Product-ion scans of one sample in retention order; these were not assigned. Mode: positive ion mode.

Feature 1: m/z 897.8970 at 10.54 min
• 88.1130 5
• 313.2711 7
• 549.4771 6
• 551.4955 7
• 561.4860 5
• 563.4999 100
• 565.5154 50
• 575.4969 43
• 577.5187 63
• 589.5153 85
• 591.5258 6
• 591.5476 13
• 598.5870 11
• 599.4953 11
• 600.5018 17
• 600.5993 20
• 601.5125 7
• 603.5338 37
• 624.4786 6
• 624.4919 10
• 810.6002 31
• 880.7697 6

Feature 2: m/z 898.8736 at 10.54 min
• 203.1778 7
• 269.2240 5
• 289.2429 5
• 313.2721 15
• 551.5036 23
• 573.4777 8
• 575.5028 12
• 577.5155 86
• 597.4916 10
• 599.5012 83
• 601.5134 100
• 601.5592 4
• 602.6096 4
• 603.5225 12
• 603.5530 4
• 616.6045 4
• 625.5139 34
• 811.6102 18
• 880.6273 4
• 881.7488 48

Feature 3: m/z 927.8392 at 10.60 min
• 203.1789 9
• 269.2256 8
• 287.2365 12
• 315.2668 7
• 339.2892 12
• 341.3036 8
• 577.5172 28
• 578.5204 46
• 603.5315 29
• 604.5353 51
• 605.5475 56
• 606.5513 100
• 625.5150 26
• 626.5192 51
• 627.5317 45
• 628.5337 91
• 629.5465 8
• 630.5519 13
• 653.5474 21
• 654.5513 52
• 892.7780 8
• 910.7904 94

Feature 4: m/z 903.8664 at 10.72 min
• 576.5005 2
• 577.5159 2
• 578.5179 4
• 601.5157 27
• 602.5194 52
• 603.5314 58
• 604.5345 100
• 605.5472 23
• 606.5501 45
• 629.5478 3
• 630.5497 8
• 886.7875 13
• 900.9085 2

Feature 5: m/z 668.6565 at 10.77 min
• 147.1165 3
• 161.1320 3
• 244.2134 2
• 369.3501 43
• 370.3538 100
• 371.3570 69

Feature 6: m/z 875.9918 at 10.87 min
• 263.2326 5
• 575.5054 48
• 576.5032 100
• 576.6076 6
• 577.5167 48
• 578.5182 83
• 579.5398 9
• 601.5140 52
• 602.5188 94
• 603.5129 5
• 604.5313 10
• 604.5510 2
• 788.6255 7
• 840.7690 2
• 857.7206 7
• 858.7543 22
• 872.9874 2

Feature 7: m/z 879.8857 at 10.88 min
• 577.5160 52
• 578.5192 88
• 579.5310 54
• 580.5343 89
• 605.5478 51
• 606.5508 100
• 862.7875 4
• 876.9964 3

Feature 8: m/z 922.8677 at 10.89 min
• 74.0975 2
• 88.1142 12
• 532.4543 3
• 575.4953 8
• 577.5192 9
• 601.5143 18
• 603.5396 11
• 605.5484 7
• 607.5659 7
• 621.5581 3
• 623.4984 4
• 623.5915 5
• 625.5036 4
• 625.5312 3
• 627.5332 8
• 637.5513 2
• 649.5142 10
• 905.6778 3
• 905.7330 4
• 906.8695 9
• 909.7846 90
• 922.8626 100

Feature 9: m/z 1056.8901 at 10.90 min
• 102.1280 2
• 116.9694 2
• 149.0257 8
• 195.0346 7
• 369.3457 4
• 391.2844 100
• 867.8013 6
• 872.7581 4
• 872.8018 2
• 883.7916 8
• 884.7862 4
• 1056.8801 31

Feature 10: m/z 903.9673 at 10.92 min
• 575.5051 2
• 577.5142 6
• 577.6849 2
• 578.5153 9
• 579.5308 22
• 601.5125 10
• 602.5197 18
• 603.5295 62
• 603.6250 2
• 604.5366 100
• 604.6385 3
• 605.5454 16
• 606.5491 16
• 607.5639 3
• 629.5469 5
• 630.5479 10
• 886.7847 10

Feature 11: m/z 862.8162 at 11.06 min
• 317.0916 3
• 417.3469 3
• 417.3662 4
• 445.3189 3
• 561.5108 4
• 561.5312 5
• 563.5344 56
• 565.5082 6
• 565.5513 53
• 575.5002 16
• 577.5201 15
• 583.3740 4
• 584.4044 5
• 589.4998 2
• 589.5484 88
• 591.5659 13
• 603.5408 7
• 761.5644 7
• 761.5876 9
• 845.7882 6
• 845.8182 2
• 862.8088 100

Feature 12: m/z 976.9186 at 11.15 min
• 59.0612 1
• 88.1138 14
• 352.3563 1
• 631.5986 1
• 676.6140 2
• 676.6373 1
• 679.5664 1
• 704.6440 2
• 937.7855 2
• 937.8199 3
• 941.6220 1
• 959.7601 1
• 976.9116 100

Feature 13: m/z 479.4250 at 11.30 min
• 88.1131 100
• 89.1161 21
• 377.0219 3

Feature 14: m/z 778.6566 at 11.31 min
• 116.1443 7
• 221.0476 12
• 237.0416 11
• 253.0345 7
• 356.0748 3
• 429.0862 2
• 473.3177 3
• 473.3343 13
• 489.3256 3
• 491.3367 27
• 507.3284 3
• 701.5568 2
• 718.5560 2
• 725.3818 2
• 725.6213 2
• 731.5814 6
• 743.5206 3
• 743.6145 100
• 760.6313 3
• 761.4080 2
• 761.6200 33
• 778.6531 74

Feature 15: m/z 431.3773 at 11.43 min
• 88.1133 10
• 89.1158 3
• 164.1168 2
• 165.0866 12
• 166.0902 2
• 166.0961 4
• 166.1028 4
• 167.0672 5
• 167.0976 11
• 173.0860 3
• 180.1103 2
• 192.1036 3
• 193.1153 3
• 206.1214 3
• 291.2987 4
• 334.3058 6
• 343.0102 3
• 370.9555 4
• 371.2233 5
• 403.3540 5
• 414.3017 4
• 431.3795 100

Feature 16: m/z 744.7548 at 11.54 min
• 57.0731 5
• 83.0878 4
• 97.1029 4
• 111.1154 5
• 125.1300 6
• 184.0724 33
• 279.2266 8
• 447.4900 37
• 464.5101 7
• 489.4499 8
• 576.4132 6
• 603.5303 63
• 624.3118 7
• 629.5506 5
• 673.4971 6
• 684.3876 17
• 727.5444 6
• 727.7239 100
• 727.7512 7
• 727.7739 6
• 740.5172 8
• 744.7614 69

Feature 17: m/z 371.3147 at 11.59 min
• 59.0639 20
• 88.1158 16
• 89.1189 11
• 102.1276 9
• 109.1024 6
• 122.1047 6
• 129.0562 32
• 164.9528 7
• 166.9554 18
• 184.9639 8
• 194.9514 8
• 221.0040 4
• 250.9888 4
• 251.0190 18
• 268.2702 42
• 268.9776 100
• 308.2034 20
• 308.9620 20
• 311.1277 26
• 335.2161 16
• 354.2236 11
• 354.4029 5

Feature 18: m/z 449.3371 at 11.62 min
• 59.0630 100
• 59.0856 3
• 88.1141 2
• 102.1276 3
• 241.1957 5
• 259.0446 6
• 286.9439 6
• 303.0566 3
• 328.9357 5
• 363.9326 5
• 367.0990 3
• 387.0652 3
• 389.0335 9
• 407.0505 9
• 431.1208 9
• 449.3397 87

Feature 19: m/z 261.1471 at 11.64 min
• 56.9638 4
• 98.9759 100
• 99.9798 22
• 117.9904 4
• 139.9998 10
• 141.0074 14
• 141.0428 8
• 158.9257 3
• 158.9963 18
• 159.0324 12
• 159.0485 3
• 159.9981 7
• 160.0312 11
• 177.0042 6
• 178.0455 5
• 201.0299 7
• 201.0569 6
• 220.0545 6

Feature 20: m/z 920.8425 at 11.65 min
• 367.3335 3
• 369.3516 7
• 541.4948 2
• 621.5490 3
• 621.5862 2
• 623.5709 100
• 647.5699 5
• 649.5859 2
• 649.6157 2
• 920.8345 72

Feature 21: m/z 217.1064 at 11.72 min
• 56.9666 3
• 83.0498 2
• 98.9756 43
• 99.0013 3
• 111.0467 3
• 115.9613 4
• 116.9841 3
• 133.9714 5
• 155.0685 7
• 156.9775 4
• 157.0162 11
• 157.0337 3
• 157.9739 3
• 158.0117 18
• 159.0308 2
• 173.0800 5
• 175.0361 5
• 175.0797 3
• 175.9860 10
• 176.0272 3
• 189.0847 3
• 217.1044 100

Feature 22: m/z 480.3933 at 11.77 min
• 88.1128 100
• 89.1167 35
• 90.0932 3
• 90.1192 3
• 102.1275 5
• 149.0433 2
• 223.0609 8
• 281.0494 7
• 289.9997 2
• 290.9715 2
• 333.0120 2
• 337.1378 2
• 341.0217 4
• 355.0669 2
• 372.9637 4
• 393.0166 3
• 445.3678 5
• 463.3789 12
• 480.3918 44

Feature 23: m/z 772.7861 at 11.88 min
• 97.1018 3
• 125.1307 5
• 167.1766 5
• 181.1941 4
• 184.0737 35
• 185.0787 3
• 298.2764 5
• 343.1921 4
• 344.1916 4
• 414.2675 3
• 475.5199 36
• 489.4692 5
• 503.4781 7
• 545.5244 4
• 571.6105 5
• 629.6420 3
• 631.6072 5
• 643.6392 12
• 737.5078 4
• 755.5453 6
• 755.7578 81
• 772.7858 100

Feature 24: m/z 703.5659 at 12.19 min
• 184.0722 5
• 195.0990 1
• 247.1296 3
• 317.2075 3
• 319.2237 1
• 335.2181 5
• 355.0728 1
• 407.3244 1
• 446.1277 1
• 563.4426 3
• 585.4619 1
• 599.4409 1
• 603.4669 1
• 614.4635 3
• 615.4719 23
• 617.4465 1
• 632.4766 3
• 685.5510 15
• 686.5564 3
• 701.2935 1
• 703.5602 100

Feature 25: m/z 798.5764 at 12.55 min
• 113.1329 2
• 149.0230 20
• 167.0331 7
• 261.1475 3
• 279.1587 10
• 391.2840 100

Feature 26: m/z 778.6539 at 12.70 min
• 193.0181 2
• 221.0461 13
• 237.0414 11
• 239.0552 2
• 253.0376 4
• 391.2791 3
• 473.3292 17
• 479.3012 4
• 491.3405 21
• 507.3273 4
• 719.4332 2
• 725.6061 3
• 731.5687 8
• 743.6193 100
• 760.6345 8
• 761.5935 2
• 761.6245 32
• 778.6505 82

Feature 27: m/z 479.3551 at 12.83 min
• 88.1130 100
• 89.1164 21

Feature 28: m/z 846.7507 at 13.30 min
• 115.1089 2
• 173.1518 6
• 184.0757 11
• 220.1738 2
• 547.4634 2
• 547.4736 9
• 549.4861 26
• 549.5146 2
• 551.4812 3
• 573.4795 18
• 575.4917 26
• 575.5161 5
• 601.5103 14
• 758.5515 3
• 759.5574 14
• 759.5854 8
• 759.6032 5
• 786.4677 5
• 788.6241 2
• 829.6892 7
• 829.7430 4
• 846.7497 100

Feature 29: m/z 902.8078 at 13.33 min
• 121.1063 3
• 601.4969 4
• 601.5193 9
• 602.5359 2
• 603.5320 52
• 604.5330 5
• 605.5361 4
• 605.5598 5
• 629.5524 2
• 738.4218 2
• 842.5122 4
• 842.7088 2
• 885.6838 4
• 885.7884 6
• 902.8073 100

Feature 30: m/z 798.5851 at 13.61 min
• 113.1331 2
• 149.0233 23
• 167.0341 8
• 261.1461 4
• 279.1588 11
• 391.2836 100
• 408.3113 2
• 798.5887 13

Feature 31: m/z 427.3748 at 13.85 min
• 88.1142 8
• 102.1273 72
• 104.9899 9
• 185.1169 56
• 203.1293 12
• 262.9817 99
• 322.9731 15
• 323.0221 36
• 344.9786 100
• 366.9742 11

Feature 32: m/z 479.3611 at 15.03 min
• 88.1131 100
• 89.1162 21

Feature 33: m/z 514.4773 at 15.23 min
• 88.1130 100
• 429.1229 3
• 514.4819 57

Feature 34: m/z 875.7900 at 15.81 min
• 575.4993 9
• 576.5034 17
• 577.5155 8
• 578.5176 18
• 601.5138 10
• 602.5175 20
• 604.5278 1
• 690.6450 1
• 788.6219 4
• 858.7433 2
• 875.7847 100

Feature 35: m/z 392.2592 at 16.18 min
• 57.0726 2
• 71.0873 3
• 113.1327 2
• 121.0287 2
• 149.0232 100
• 150.0260 53
• 167.0335 12
• 168.0369 6
• 271.9401 3
• 279.1582 3
• 280.1610 6

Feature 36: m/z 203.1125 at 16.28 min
• 82.9986 76
• 101.0094 100
• 101.9504 26
• 119.0188 18
• 125.0193 4
• 141.0685 3
• 142.9730 6
• 143.0197 18
• 143.0343 4
• 143.0559 60
• 161.0255 5
• 161.0506 3
• 161.0633 23
• 161.0948 4
• 161.9682 9
• 186.1137 4
• 203.1102 15

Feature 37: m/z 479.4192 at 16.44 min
• 88.1132 100
• 89.1166 22

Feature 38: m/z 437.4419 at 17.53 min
• 75.0279 3
• 88.1135 19
• 117.0758 4
• 149.0216 10
• 256.9634 100
• 274.9748 34
• 316.9832 10
• 317.0195 4
• 323.1170 3
• 334.9904 4
• 350.3399 2
• 375.2146 2
• 377.0457 13
• 377.1156 9
• 377.1948 5
• 377.2267 11
• 420.3195 19

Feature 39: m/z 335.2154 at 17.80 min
• 88.1121 3
• 98.9735 2
• 128.9510 2
• 149.0229 13
• 164.9195 6
• 216.9491 2
• 249.8972 4
• 256.9640 10
• 274.9232 1
• 274.9739 3
• 335.2195 100

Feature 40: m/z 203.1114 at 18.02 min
• 82.9973 59
• 83.0085 7
• 101.0080 100
• 102.0093 2
• 119.0194 43
• 143.0167 20
• 143.0220 28
• 143.0519 74
• 143.0891 2
• 161.0265 22
• 161.0655 33
• 170.1057 22
• 171.0836 8
• 203.1090 12

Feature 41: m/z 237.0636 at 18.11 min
• 54.9890 5
• 56.9691 4
• 98.9759 100
• 116.9692 19
• 158.9959 60
• 159.0328 18
• 159.0672 2
• 177.0054 9
• 177.0153 3
• 177.0431 13
• 177.0809 3
• 195.0367 15
• 219.0186 12
• 219.0559 14
• 219.0913 2

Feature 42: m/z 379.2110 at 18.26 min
• 98.9808 3
• 149.0237 7
• 154.9303 5
• 172.9439 12
• 196.9430 7
• 214.9537 100
• 232.9655 25
• 240.9851 3
• 256.9629 30
• 257.0026 6
• 257.9680 3
• 258.9383 4
• 258.9616 14
• 274.9751 9
• 275.0013 6
• 275.0185 4
• 276.9590 11
• 276.9776 8
• 318.9617 6
• 319.0078 10
• 334.8760 4
• 337.0082 5

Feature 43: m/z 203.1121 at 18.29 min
• 82.9985 50
• 83.9960 3
• 101.0084 100
• 102.0143 6
• 119.0183 17
• 125.0226 5
• 143.0181 15
• 143.0541 53
• 144.0177 6
• 161.0284 9
• 161.0641 36
• 167.0857 4
• 172.1282 3
• 203.1133 7

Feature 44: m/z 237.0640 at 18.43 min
• 54.9877 2
• 56.9682 4
• 71.9523 3
• 98.9761 100
• 116.9676 11
• 116.9845 7
• 158.9966 56
• 159.0328 26
• 177.0071 19
• 177.0419 8
• 195.0367 11
• 219.0173 7
• 219.0527 12
• 219.0666 3

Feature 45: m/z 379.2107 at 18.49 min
• 98.9750 2
• 149.0231 10
• 154.9333 5
• 172.9436 15
• 196.9439 5
• 198.9579 3
• 214.9534 100
• 216.9524 2
• 232.9637 19
• 256.9637 27
• 256.9980 8
• 257.9710 3
• 258.9591 21
• 260.9507 3
• 274.9738 10
• 275.0090 11
• 276.9580 8
• 293.0161 2
• 318.9622 4
• 319.0017 5
• 337.0056 2

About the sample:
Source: Homo sapiens
Time: visit 4
Clinical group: metabolic syndrome
Material: plasma
Title: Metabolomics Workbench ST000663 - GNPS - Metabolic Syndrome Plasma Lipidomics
